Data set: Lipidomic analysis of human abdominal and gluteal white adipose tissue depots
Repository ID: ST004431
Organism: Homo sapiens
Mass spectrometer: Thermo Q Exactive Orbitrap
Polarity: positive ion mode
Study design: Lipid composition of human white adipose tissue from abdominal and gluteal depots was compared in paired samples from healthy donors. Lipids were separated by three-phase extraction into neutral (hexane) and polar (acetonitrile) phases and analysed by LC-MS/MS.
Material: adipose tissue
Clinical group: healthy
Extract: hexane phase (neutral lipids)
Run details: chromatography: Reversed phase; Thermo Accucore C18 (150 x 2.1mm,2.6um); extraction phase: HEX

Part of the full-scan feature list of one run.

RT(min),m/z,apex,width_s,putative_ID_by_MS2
8.04,521.383,5.9e6,24,C29H54O6 [M+Na]+
8.04,544.459,3.0e6,24,C31H58O6 [M+NH4]+
8.04,537.357,1.9e6,24,
8.13,429.374,5.1e6,19,C29H49O2+
8.35,531.410,1.9e6,21,
8.35,553.392,1.9e6,21,
8.44,950.805,2.3e6,11,
8.44,955.760,1.9e6,11,
8.66,1194.822,4.6e6,11,
8.93,429.374,3.3e6,16,C29H49O2+
9.29,549.414,6.1e6,16,C31H58O6 [M+Na]+
9.29,572.490,2.4e6,21,
9.33,544.459,9.2e6,21,
9.51,430.381,1.5e7,11,
9.51,452.364,5.9e6,13,
9.51,429.374,5.7e6,16,
9.51,445.369,3.5e6,13,C29H49O3+
9.77,385.348,3.4e6,13,
10.39,490.427,3.4e6,16,alpha-TOCHOPHERYL ACETATE; C31H52O3 [M+NH4]+
10.57,572.489,2.2e6,16,TG 30:0; C33H62O6 [M+NH4]+
10.62,663.455,4.7e8,13,Tris(2;4-di-tert-butylphenyl)phosphate; C42H63O4P [M+H]+
10.62,680.481,3.4e8,13,
10.62,685.436,7.7e7,19,
10.62,708.512,6.2e7,22,
10.62,723.511,1.7e7,13,
10.62,726.463,4.5e6,16,
10.62,764.575,3.8e6,13,
10.62,607.391,2.0e6,11,
10.62,736.543,1.9e6,16,
10.66,694.496,6.6e6,19,
10.66,610.185,6.0e6,13,
10.71,701.410,1.2e7,24,
10.80,582.511,2.0e6,14,
11.11,537.397,1.8e7,13,
11.11,532.441,8.6e6,13,
11.11,560.472,3.3e6,13,
11.11,515.415,3.0e6,13,
11.11,553.371,2.4e6,16,
11.78,537.537,1.0e7,16,
11.78,684.205,1.0e7,11,
11.78,559.519,6.8e6,16,
11.96,383.205,3.5e6,327,
12.00,679.433,1.3e7,13,
12.00,724.490,6.2e6,13,
12.00,717.388,3.3e6,13,
12.05,589.482,5.8e6,16,C35H66O5 [M+Na]+
12.05,584.527,4.1e6,16,DG 32:1; C35H66O5 [M+NH4]+
12.09,563.466,2.9e6,13,
12.22,636.558,1.0e7,11,DG 36:3; C39H70O5 [M+NH4]+
12.22,641.513,6.7e6,11,
12.31,610.542,1.3e7,11,
12.31,615.497,1.1e7,11,
12.31,631.471,2.1e6,11,
12.36,624.238,8.0e6,13,
12.53,626.537,2.8e6,27,
12.76,652.553,2.6e6,13,TG 36:2; C39H70O6 [M+NH4]+
12.98,548.506,4.7e7,11,
12.98,569.435,1.4e7,16,
12.98,576.536,4.1e6,16,
12.98,553.460,3.9e6,16,
12.98,475.416,3.4e6,11,
13.02,758.224,7.5e6,13,
13.38,565.568,2.0e7,13,
13.38,638.573,1.6e7,13,DG 36:2; C39H72O5 [M+NH4]+
13.38,643.529,1.3e7,13,
13.38,587.550,8.6e6,13,
13.38,610.626,2.4e6,13,
13.38,659.502,2.2e6,13,C39H72KO5+
13.47,662.573,6.0e6,11,
13.47,628.553,6.0e6,13,TG 34:0; C37H70O6 [M+NH4]+
13.47,667.528,4.5e6,11,
13.47,633.508,2.8e6,19,C37H70NaO6+
13.51,617.513,2.8e7,11,C37H70NaO5+
13.51,612.558,2.4e7,11,DG 34:1; C37H70O5 [M+NH4]+
13.51,633.487,3.9e6,11,C37H70KO5+
13.51,577.520,2.1e6,13,C37H69O4+
13.60,698.257,1.4e7,14,
13.64,591.498,3.5e6,14,
13.82,391.285,5.2e6,402,
13.92,578.589,2.0e6,13,C38H76NO2+
13.96,654.569,1.2e7,19,TG 36:1; C39H72O6 [M+NH4]+
13.96,675.498,1.8e6,16,
14.00,659.524,7.4e6,13,
14.09,706.599,5.8e6,21,TG 40:3; C43H76O6 [M+NH4]+
14.09,633.508,3.9e6,13,C37H70O6 [M+Na]+
14.09,711.555,3.5e6,21,C43H76NaO6+
14.14,628.553,6.6e6,13,TG 34:0; C37H70O6 [M+NH4]+
14.14,832.242,3.7e6,13,
14.23,647.460,1.7e8,11,
14.23,680.583,2.1e7,11,TG 38:2; C41H74O6 [M+NH4]+
14.23,685.539,8.0e6,13,
14.23,701.513,3.3e6,11,
14.23,708.614,2.6e6,13,
14.77,772.276,1.0e7,13,
14.86,656.584,1.3e7,19,TG 36:0; C39H74O6 [M+NH4]+
14.86,661.540,8.3e6,19,C39H74NaO6+
14.86,677.514,1.9e6,19,
14.94,593.600,6.7e6,13,
14.94,632.636,3.2e6,11,C42H82NO2+
14.94,615.581,2.9e6,16,
